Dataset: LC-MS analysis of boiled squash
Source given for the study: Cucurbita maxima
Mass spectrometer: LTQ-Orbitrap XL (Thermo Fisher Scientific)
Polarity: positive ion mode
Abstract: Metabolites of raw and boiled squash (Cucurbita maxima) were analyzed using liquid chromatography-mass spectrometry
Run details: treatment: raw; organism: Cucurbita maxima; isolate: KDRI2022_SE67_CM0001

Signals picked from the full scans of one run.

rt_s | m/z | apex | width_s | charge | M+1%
1484 | 513.233 | 1.1e5 | 7 | 1 | 23
1486 | 515.248 | 2.4e5 | 10 | 1 | 34
1486 | 235.185 | 1.8e5 | 126 | 1 | 16
1486 | 560.306 | 1.0e5 | 8 | 1 | 31
1490 | 701.279 | 5.2e5 | 9 | 1 | 36
1490 | 646.307 | 1.5e5 | 8 | 1 | 26
1490 | 511.203 | 1.4e5 | 8 | 1 | 24
1490 | 578.244 | 9.2e4 | 9 | 1 | 17
1490 | 372.644 | 9.0e4 | 8 | 2 | 39
1490 | 1287.571 | 7.2e4 | 9 | 1 | 80
1495 | 146.980 | 3.5e5 | 34 | - | -
1498 | 665.282 | 4.3e5 | 9 | 1 | 31
1498 | 440.249 | 1.2e5 | 10 | 1 | 18
1500 | 677.282 | 2.0e5 | 15 | 1 | 37
1504 | 459.222 | 8.2e4 | 10 | 1 | 19
1507 | 235.176 | 1.5e5 | 19 | - | -
1509 | 383.206 | 9.5e4 | 8 | 1 | 20
1515 | 333.169 | 7.6e4 | 8 | - | -
1517 | 530.259 | 2.7e5 | 8 | 1 | 25
1517 | 388.139 | 1.2e5 | 8 | 1 | 19
1517 | 558.291 | 1.1e5 | 8 | 1 | 30
1519 | 102.128 | 4.6e5 | 15 | - | -
1519 | 1148.761 | 2.6e5 | 812 | - | -
1519 | 586.249 | 9.7e4 | 9 | 1 | 26
1520 | 470.296 | 4.3e5 | 9 | 1 | 23
1520 | 447.220 | 1.0e5 | 9 | - | -
1522 | 465.187 | 1.6e5 | 9 | 1 | 20
1522 | 235.175 | 1.6e5 | 21 | - | -
1524 | 665.282 | 2.9e5 | 8 | 1 | 32
1527 | 458.202 | 3.0e5 | 8 | 1 | 20
1527 | 486.233 | 1.2e5 | 8 | 1 | 22
1532 | 493.181 | 1.8e5 | 9 | 1 | 19
1534 | 506.259 | 2.1e5 | 9 | 1 | 19
1534 | 614.281 | 1.9e5 | 9 | 1 | 29
1534 | 443.191 | 8.3e4 | 9 | 1 | 22
1534 | 483.183 | 7.8e4 | 7 | - | -
1534 | 642.312 | 7.4e4 | 9 | 1 | 31
1534 | 586.249 | 7.3e4 | 7 | - | -
1536 | 158.003 | 7.2e5 | 9 | - | -
1536 | 536.270 | 2.6e5 | 7 | 1 | 24
1536 | 564.301 | 1.1e5 | 7 | 1 | 33
1541 | 356.207 | 9.8e4 | 8 | - | -
1543 | 626.317 | 6.0e5 | 8 | 1 | 30
1543 | 581.259 | 4.0e5 | 8 | 1 | 34
1543 | 563.249 | 3.2e5 | 8 | 1 | 29
1543 | 603.241 | 1.3e5 | 8 | 1 | 27
1543 | 545.238 | 1.1e5 | 8 | 1 | 29
1543 | 333.206 | 7.7e4 | 8 | - | -
1543 | 315.195 | 7.5e4 | 8 | - | -
1543 | 235.191 | 7.5e4 | 48 | - | -
1546 | 659.271 | 1.2e5 | 9 | 1 | 51
1546 | 722.340 | 9.7e4 | 10 | 1 | 34
1548 | 466.264 | 2.0e5 | 9 | 1 | 22
1548 | 494.296 | 8.0e4 | 9 | 1 | 25
1549 | 102.128 | 4.2e5 | 9 | - | -
1551 | 235.175 | 1.9e5 | 38 | - | -
1555 | 469.207 | 3.3e5 | 9 | 1 | 23
1555 | 426.233 | 2.4e5 | 9 | 1 | 20
1555 | 391.196 | 1.1e5 | 9 | - | -
1555 | 454.264 | 9.8e4 | 9 | - | -
1558 | 368.191 | 1.3e5 | 8 | - | -
1560 | 639.192 | 8.1e4 | 9 | - | -
1561 | 342.264 | 2.1e5 | 9 | 1 | 26
1563 | 102.128 | 4.1e5 | 17 | - | -
1565 | 1279.508 | 1.4e5 | 62 | - | -
1567 | 634.343 | 3.1e5 | 9 | 1 | 28
1567 | 208.191 | 1.0e5 | 12 | - | -
1567 | 107.070 | 7.6e4 | 12 | - | -
1568 | 455.264 | 1.5e5 | 9 | 1 | 21
1568 | 500.322 | 1.1e5 | 9 | 1 | 23
1568 | 672.323 | 8.3e4 | 10 | 1 | 27
1568 | 1097.437 | 7.9e4 | 26 | - | -
1572 | 959.757 | 7.7e4 | 36 | - | -
1574 | 616.260 | 5.6e5 | 9 | 1 | 25
1574 | 599.233 | 4.7e5 | 9 | 1 | 31
1574 | 644.291 | 1.7e5 | 7 | 1 | 34
1574 | 235.170 | 8.7e4 | 17 | - | -
1575 | 1096.578 | 2.5e5 | 60 | - | -
1577 | 477.212 | 7.0e5 | 9 | 1 | 26
1577 | 495.222 | 5.4e5 | 9 | 1 | 23
1577 | 441.191 | 2.9e5 | 9 | 1 | 26
1577 | 679.257 | 2.8e5 | 9 | 1 | 37
1577 | 459.201 | 1.8e5 | 9 | 1 | 25
1577 | 393.154 | 1.5e5 | 9 | 1 | 23
1577 | 375.144 | 8.1e4 | 9 | 1 | 19
1579 | 1096.864 | 3.0e5 | 56 | - | -
1579 | 1097.008 | 2.3e5 | 45 | - | -
1580 | 1096.721 | 2.8e5 | 53 | - | -
1580 | 1096.435 | 1.6e5 | 58 | - | -
1580 | 1279.006 | 8.2e4 | 50 | 3 | 232
1584 | 102.128 | 4.4e5 | 41 | - | -
1584 | 651.302 | 3.3e5 | 10 | 1 | 43
1584 | 696.360 | 1.7e5 | 9 | 1 | 34
1584 | 235.175 | 1.4e5 | 69 | - | -
1584 | 1280.009 | 7.4e4 | 56 | - | -
1585 | 146.980 | 4.1e5 | 65 | - | -
1585 | 1097.151 | 1.7e5 | 53 | - | -
1585 | 498.223 | 1.3e5 | 8 | 1 | 26
1585 | 442.264 | 1.2e5 | 8 | 1 | 18
1585 | 1097.294 | 1.1e5 | 39 | - | -
